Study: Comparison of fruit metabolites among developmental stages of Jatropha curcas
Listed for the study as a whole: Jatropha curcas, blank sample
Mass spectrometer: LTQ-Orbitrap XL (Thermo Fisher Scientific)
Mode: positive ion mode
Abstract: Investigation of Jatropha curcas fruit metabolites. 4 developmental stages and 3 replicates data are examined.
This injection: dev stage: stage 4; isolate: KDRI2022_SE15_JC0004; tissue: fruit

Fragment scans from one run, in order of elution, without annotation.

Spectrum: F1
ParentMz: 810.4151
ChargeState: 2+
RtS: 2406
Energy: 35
x: [666.124, 679.858, 680.658, 722.645, 736.598, 737.511, 787.831, 788.568, 793.442, 801.710, 1065.396, 1164.441, 1165.522, 1221.469]
rel: [12, 32, 28, 13, 100, 19, 10, 8, 7, 9, 7, 19, 11, 8]

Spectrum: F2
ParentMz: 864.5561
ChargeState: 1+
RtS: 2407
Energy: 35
x: [733.342, 751.284, 819.394, 836.291, 846.336, 847.371]
rel: [4, 8, 4, 5, 100, 33]

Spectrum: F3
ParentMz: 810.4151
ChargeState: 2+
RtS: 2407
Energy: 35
x: [666.151, 679.925, 680.604, 722.685, 736.692, 737.488, 788.546, 801.753, 802.426, 1065.461, 1164.392, 1165.445, 1166.522, 1222.439]
rel: [16, 31, 44, 13, 100, 29, 16, 26, 45, 8, 14, 20, 7, 9]

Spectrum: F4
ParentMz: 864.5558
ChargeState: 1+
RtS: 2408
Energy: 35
x: [733.359, 751.398, 819.341, 836.312, 846.410, 847.366]
rel: [4, 6, 4, 7, 100, 37]

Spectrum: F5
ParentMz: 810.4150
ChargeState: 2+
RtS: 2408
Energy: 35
x: [665.779, 666.518, 680.031, 681.093, 722.343, 723.178, 736.300, 737.015, 787.787, 788.504, 801.743, 1065.471, 1164.488, 1165.461]
rel: [11, 16, 88, 17, 17, 19, 100, 93, 10, 13, 22, 14, 32, 20]

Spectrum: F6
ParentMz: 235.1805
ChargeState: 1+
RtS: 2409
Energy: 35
x: [86.060, 87.034]
rel: [100, 6]

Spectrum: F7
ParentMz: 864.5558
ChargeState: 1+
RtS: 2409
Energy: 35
x: [733.340, 751.395, 752.311, 819.356, 836.421, 837.410, 846.410, 847.377]
rel: [3, 4, 4, 3, 3, 4, 91, 100]

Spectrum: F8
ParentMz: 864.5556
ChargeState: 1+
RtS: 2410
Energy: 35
x: [733.290, 751.401, 819.347, 836.287, 846.389, 847.349]
rel: [4, 7, 3, 5, 100, 35]

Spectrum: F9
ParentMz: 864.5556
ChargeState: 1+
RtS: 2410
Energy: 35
x: [733.355, 751.277, 836.331, 846.350, 847.393, 848.447]
rel: [3, 7, 5, 100, 40, 7]

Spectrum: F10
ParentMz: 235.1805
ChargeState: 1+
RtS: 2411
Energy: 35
x: [86.018, 87.076, 166.207]
rel: [100, 57, 5]

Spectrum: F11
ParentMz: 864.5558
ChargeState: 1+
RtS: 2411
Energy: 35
x: [733.327, 751.285, 836.345, 846.362, 847.380]
rel: [4, 7, 6, 100, 33]

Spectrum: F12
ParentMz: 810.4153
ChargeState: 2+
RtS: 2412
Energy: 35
x: [666.074, 679.830, 680.513, 722.623, 736.545, 737.522, 788.086, 793.235, 801.814, 1065.383, 1066.489, 1164.493, 1165.452, 1221.506]
rel: [13, 30, 27, 12, 100, 19, 17, 6, 11, 9, 5, 18, 13, 7]

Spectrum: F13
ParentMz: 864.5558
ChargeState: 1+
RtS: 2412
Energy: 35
x: [751.324, 819.289, 836.350, 846.411, 847.379, 848.465]
rel: [6, 3, 5, 100, 43, 9]

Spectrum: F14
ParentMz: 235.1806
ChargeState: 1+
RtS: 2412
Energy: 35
x: [86.046, 87.057, 166.051]
rel: [100, 57, 5]

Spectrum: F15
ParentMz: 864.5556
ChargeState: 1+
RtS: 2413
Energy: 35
x: [733.321, 751.256, 819.361, 836.438, 846.394, 847.458]
rel: [4, 7, 4, 5, 100, 34]

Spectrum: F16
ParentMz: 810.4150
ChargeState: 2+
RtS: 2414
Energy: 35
x: [665.847, 679.774, 680.539, 722.335, 723.029, 736.384, 737.099, 787.830, 788.548, 801.759, 1065.422, 1164.457, 1165.493, 1221.403]
rel: [10, 41, 44, 11, 14, 100, 85, 14, 11, 21, 13, 29, 17, 13]

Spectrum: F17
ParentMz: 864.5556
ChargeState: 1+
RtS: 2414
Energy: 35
x: [751.320, 819.306, 836.347, 846.420, 847.410, 848.364]
rel: [6, 4, 6, 100, 38, 7]

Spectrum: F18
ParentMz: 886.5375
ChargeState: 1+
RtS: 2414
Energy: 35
x: [745.425, 773.497, 801.604, 828.512, 829.579, 840.526, 841.497, 842.543, 856.547, 857.699, 858.570, 859.617, 868.519, 869.604]
rel: [7, 3, 5, 8, 3, 9, 3, 4, 100, 34, 75, 25, 66, 25]

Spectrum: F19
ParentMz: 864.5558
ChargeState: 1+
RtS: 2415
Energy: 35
x: [733.339, 751.307, 819.380, 836.244, 846.320, 847.368]
rel: [4, 8, 4, 5, 100, 35]

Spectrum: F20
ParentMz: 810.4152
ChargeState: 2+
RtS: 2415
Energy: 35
x: [666.237, 679.833, 680.464, 722.603, 736.551, 737.493, 787.872, 788.654, 801.873, 1065.404, 1164.456, 1165.520, 1221.544, 1222.580]
rel: [14, 31, 32, 11, 100, 17, 11, 9, 17, 8, 20, 8, 9, 5]

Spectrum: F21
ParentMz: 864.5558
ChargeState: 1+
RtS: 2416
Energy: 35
x: [751.318, 819.393, 836.391, 846.373, 847.372, 848.447]
rel: [7, 4, 5, 100, 41, 7]

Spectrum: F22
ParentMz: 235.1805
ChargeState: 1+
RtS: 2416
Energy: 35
x: [86.060, 87.070, 166.030]
rel: [100, 55, 5]

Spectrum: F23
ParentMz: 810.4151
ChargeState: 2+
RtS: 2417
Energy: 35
x: [666.116, 679.833, 680.463, 722.267, 722.927, 736.571, 737.422, 738.089, 788.014, 793.554, 801.747, 1065.366, 1164.364, 1165.478]
rel: [11, 23, 26, 5, 9, 100, 18, 5, 12, 5, 13, 9, 16, 11]

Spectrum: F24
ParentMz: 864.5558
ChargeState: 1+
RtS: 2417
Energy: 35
x: [733.258, 751.205, 819.322, 836.328, 846.349, 847.384]
rel: [4, 8, 5, 6, 100, 37]

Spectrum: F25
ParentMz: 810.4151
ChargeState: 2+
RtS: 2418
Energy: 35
x: [666.071, 679.821, 680.539, 723.028, 736.650, 737.463, 788.121, 801.852, 802.484, 1065.392, 1164.412, 1165.510, 1221.537, 1222.502]
rel: [16, 28, 42, 12, 100, 24, 13, 40, 28, 8, 19, 18, 8, 7]

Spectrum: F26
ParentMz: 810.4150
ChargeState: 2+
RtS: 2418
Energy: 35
x: [666.074, 680.066, 681.026, 722.373, 723.076, 736.580, 737.492, 788.038, 801.832, 1065.449, 1066.465, 1164.380, 1165.458, 1221.481]
rel: [15, 53, 11, 8, 8, 100, 22, 19, 18, 9, 5, 22, 11, 8]

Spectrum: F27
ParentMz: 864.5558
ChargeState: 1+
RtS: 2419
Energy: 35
x: [733.358, 751.388, 819.372, 836.336, 846.350, 847.386]
rel: [4, 7, 3, 5, 100, 34]

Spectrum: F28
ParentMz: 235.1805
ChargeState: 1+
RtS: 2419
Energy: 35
x: [86.066, 87.062]
rel: [100, 6]

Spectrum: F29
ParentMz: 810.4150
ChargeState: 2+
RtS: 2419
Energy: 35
x: [666.205, 679.850, 680.579, 722.704, 736.402, 737.126, 788.337, 789.030, 802.277, 1066.428, 1164.453, 1165.448, 1221.525, 1222.506]
rel: [17, 18, 58, 12, 39, 100, 12, 10, 54, 9, 12, 27, 7, 11]

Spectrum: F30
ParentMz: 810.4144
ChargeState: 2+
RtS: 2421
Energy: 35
x: [666.064, 679.797, 680.515, 722.588, 736.523, 737.505, 788.099, 801.810, 802.533, 1065.421, 1164.438, 1165.499, 1221.418, 1222.441]
rel: [12, 29, 31, 12, 100, 22, 15, 24, 7, 7, 17, 10, 7, 5]

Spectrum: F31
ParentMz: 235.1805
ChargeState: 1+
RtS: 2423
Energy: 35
x: [86.010, 87.060]
rel: [100, 6]

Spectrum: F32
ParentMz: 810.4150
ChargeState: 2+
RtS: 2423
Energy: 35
x: [665.798, 666.498, 679.818, 680.518, 722.689, 736.283, 737.029, 738.048, 788.129, 801.986, 1065.427, 1164.485, 1165.473, 1221.483]
rel: [9, 11, 44, 44, 18, 87, 100, 11, 24, 51, 14, 31, 19, 11]

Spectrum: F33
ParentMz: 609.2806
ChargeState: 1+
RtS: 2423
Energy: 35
x: [195.043, 236.126, 365.204, 366.305, 368.166, 369.286, 397.170, 398.253, 436.424, 437.218, 448.151, 449.211, 577.356, 578.253]
rel: [17, 7, 10, 13, 8, 7, 61, 100, 12, 10, 69, 100, 8, 34]

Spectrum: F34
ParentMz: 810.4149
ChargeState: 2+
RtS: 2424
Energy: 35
x: [665.790, 666.514, 679.774, 680.533, 722.596, 736.340, 737.018, 787.846, 788.516, 802.003, 1065.452, 1164.444, 1165.446, 1221.448]
rel: [14, 11, 45, 59, 22, 89, 100, 13, 17, 18, 14, 33, 18, 11]

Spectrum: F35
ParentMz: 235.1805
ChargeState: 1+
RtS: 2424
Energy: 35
x: [86.020, 87.083]
rel: [100, 6]

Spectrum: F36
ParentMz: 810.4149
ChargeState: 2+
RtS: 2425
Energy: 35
x: [666.077, 679.839, 680.474, 722.576, 736.406, 737.027, 738.017, 788.123, 801.760, 802.478, 1065.451, 1164.473, 1165.415, 1221.516]
rel: [19, 38, 47, 20, 100, 98, 12, 25, 43, 13, 14, 33, 17, 10]

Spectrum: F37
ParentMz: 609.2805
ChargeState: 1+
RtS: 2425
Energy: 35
x: [195.075, 196.068, 365.310, 366.300, 368.262, 369.279, 397.246, 398.239, 436.182, 437.213, 448.238, 449.250, 577.455, 578.304]
rel: [16, 9, 9, 10, 8, 11, 55, 100, 11, 13, 62, 93, 7, 34]

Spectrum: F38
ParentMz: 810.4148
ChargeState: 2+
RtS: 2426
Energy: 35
x: [665.839, 666.610, 679.799, 680.502, 722.570, 736.550, 737.538, 788.082, 793.604, 801.984, 1065.398, 1164.451, 1165.409, 1222.388]
rel: [7, 7, 29, 28, 14, 100, 21, 16, 7, 12, 8, 18, 14, 6]

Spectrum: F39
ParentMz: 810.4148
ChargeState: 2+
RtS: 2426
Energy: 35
x: [666.118, 679.892, 680.574, 722.410, 723.084, 736.447, 737.164, 788.087, 793.570, 801.788, 1065.382, 1164.468, 1165.506, 1221.454]
rel: [17, 41, 37, 8, 11, 100, 69, 23, 10, 36, 11, 26, 16, 8]

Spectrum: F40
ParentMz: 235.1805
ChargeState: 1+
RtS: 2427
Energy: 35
x: [85.986, 87.047]
rel: [100, 6]

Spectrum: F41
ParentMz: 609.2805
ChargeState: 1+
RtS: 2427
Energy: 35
x: [195.076, 196.203, 236.173, 365.237, 366.266, 368.220, 369.204, 397.250, 398.225, 436.241, 437.295, 448.239, 449.223, 578.271]
rel: [18, 6, 7, 8, 13, 7, 10, 59, 100, 10, 12, 60, 94, 29]

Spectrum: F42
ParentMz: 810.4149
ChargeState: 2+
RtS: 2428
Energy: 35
x: [666.079, 680.030, 681.056, 722.412, 723.080, 736.542, 737.560, 788.044, 788.997, 801.777, 1065.394, 1164.393, 1165.471, 1221.453]
rel: [15, 49, 12, 6, 7, 100, 22, 13, 5, 15, 9, 17, 13, 7]

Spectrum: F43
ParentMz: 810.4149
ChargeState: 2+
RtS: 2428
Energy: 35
x: [666.172, 679.782, 680.619, 722.649, 736.321, 737.149, 788.111, 801.819, 802.518, 1065.412, 1164.441, 1165.474, 1221.552, 1222.561]
rel: [19, 42, 50, 20, 99, 100, 29, 41, 9, 12, 30, 19, 13, 8]

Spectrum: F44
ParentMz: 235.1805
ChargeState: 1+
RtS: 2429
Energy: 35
x: [86.065, 87.064, 166.120]
rel: [100, 52, 4]

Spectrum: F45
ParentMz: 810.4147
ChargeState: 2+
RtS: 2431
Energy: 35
x: [666.180, 680.172, 680.961, 722.842, 736.425, 737.093, 788.684, 801.733, 802.445, 1065.410, 1066.442, 1164.378, 1165.523, 1222.492]
rel: [18, 67, 9, 18, 50, 100, 20, 27, 49, 9, 10, 22, 21, 11]

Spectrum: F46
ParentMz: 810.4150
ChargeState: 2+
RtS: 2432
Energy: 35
x: [666.044, 679.786, 680.517, 722.620, 736.294, 736.909, 737.622, 787.832, 788.453, 801.880, 1065.361, 1164.436, 1165.480, 1221.452]
rel: [17, 48, 41, 19, 100, 76, 24, 11, 19, 23, 14, 27, 20, 13]

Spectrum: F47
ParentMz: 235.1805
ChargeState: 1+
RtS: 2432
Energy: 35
x: [86.018, 87.082]
rel: [100, 6]

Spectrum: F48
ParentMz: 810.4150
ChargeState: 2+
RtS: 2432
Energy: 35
x: [665.927, 666.569, 680.231, 681.028, 722.741, 736.753, 737.542, 788.599, 801.820, 802.488, 1066.428, 1164.410, 1165.512, 1222.472]
rel: [8, 11, 55, 15, 13, 100, 26, 20, 22, 42, 8, 15, 20, 9]

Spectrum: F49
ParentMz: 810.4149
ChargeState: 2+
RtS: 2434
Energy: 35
x: [665.864, 666.610, 679.826, 680.493, 723.098, 736.566, 737.519, 788.001, 793.525, 801.772, 1065.400, 1164.445, 1165.511, 1221.422]
rel: [7, 7, 27, 28, 8, 100, 17, 14, 7, 13, 8, 18, 11, 7]

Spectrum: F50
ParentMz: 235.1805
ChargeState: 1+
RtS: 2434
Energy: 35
x: [86.063, 87.062]
rel: [100, 5]

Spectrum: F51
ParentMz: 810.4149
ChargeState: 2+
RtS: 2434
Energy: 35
x: [665.820, 666.514, 680.404, 723.085, 736.145, 736.796, 737.554, 788.464, 802.246, 1065.451, 1066.459, 1164.457, 1165.412, 1222.485]
rel: [6, 14, 71, 14, 8, 100, 20, 17, 64, 8, 7, 16, 21, 10]

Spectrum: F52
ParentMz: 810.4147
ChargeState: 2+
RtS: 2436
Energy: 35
x: [666.143, 680.132, 681.052, 722.736, 736.675, 737.539, 788.146, 801.824, 802.529, 1065.376, 1164.500, 1165.546, 1221.424, 1222.494]
rel: [15, 55, 13, 13, 100, 18, 14, 34, 27, 7, 16, 15, 7, 7]

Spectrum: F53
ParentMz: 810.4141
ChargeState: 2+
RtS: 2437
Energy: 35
x: [666.544, 679.800, 680.497, 722.611, 736.339, 737.113, 788.233, 793.587, 801.846, 1065.400, 1164.405, 1165.507, 1221.442, 1222.552]
rel: [14, 44, 50, 20, 100, 92, 29, 12, 23, 14, 30, 23, 14, 9]

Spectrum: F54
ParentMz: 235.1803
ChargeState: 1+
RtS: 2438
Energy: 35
x: [86.036, 87.060]
rel: [100, 6]

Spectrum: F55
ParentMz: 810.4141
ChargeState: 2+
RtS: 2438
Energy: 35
x: [665.766, 666.515, 679.806, 680.499, 722.702, 736.429, 737.124, 788.526, 802.057, 1065.400, 1066.435, 1164.438, 1165.404, 1222.530]
rel: [10, 16, 39, 53, 21, 79, 100, 23, 88, 11, 9, 25, 23, 11]

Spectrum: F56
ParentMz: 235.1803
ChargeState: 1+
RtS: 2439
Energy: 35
x: [86.044, 87.066]
rel: [100, 6]

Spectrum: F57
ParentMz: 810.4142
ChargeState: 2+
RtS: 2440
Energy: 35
x: [666.344, 680.241, 681.051, 723.076, 736.751, 737.500, 788.503, 802.254, 802.994, 1065.472, 1066.453, 1164.423, 1165.471, 1222.563]
rel: [11, 58, 15, 15, 100, 32, 18, 54, 9, 6, 11, 12, 21, 12]

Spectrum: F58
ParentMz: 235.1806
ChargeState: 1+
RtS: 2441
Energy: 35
x: [86.057, 87.132]
rel: [100, 6]

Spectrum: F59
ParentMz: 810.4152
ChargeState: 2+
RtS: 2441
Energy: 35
x: [666.158, 680.151, 681.056, 722.778, 736.745, 737.482, 788.533, 801.868, 802.492, 1066.499, 1164.434, 1165.494, 1221.490, 1222.511]
rel: [15, 56, 10, 14, 100, 19, 15, 30, 25, 7, 17, 18, 7, 8]

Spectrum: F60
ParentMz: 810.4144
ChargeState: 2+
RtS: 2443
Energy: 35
x: [666.052, 679.764, 680.376, 680.995, 722.546, 736.309, 736.932, 737.555, 788.566, 802.006, 1065.422, 1164.391, 1165.481, 1221.525]
rel: [19, 51, 35, 21, 24, 100, 87, 36, 20, 50, 16, 36, 26, 16]
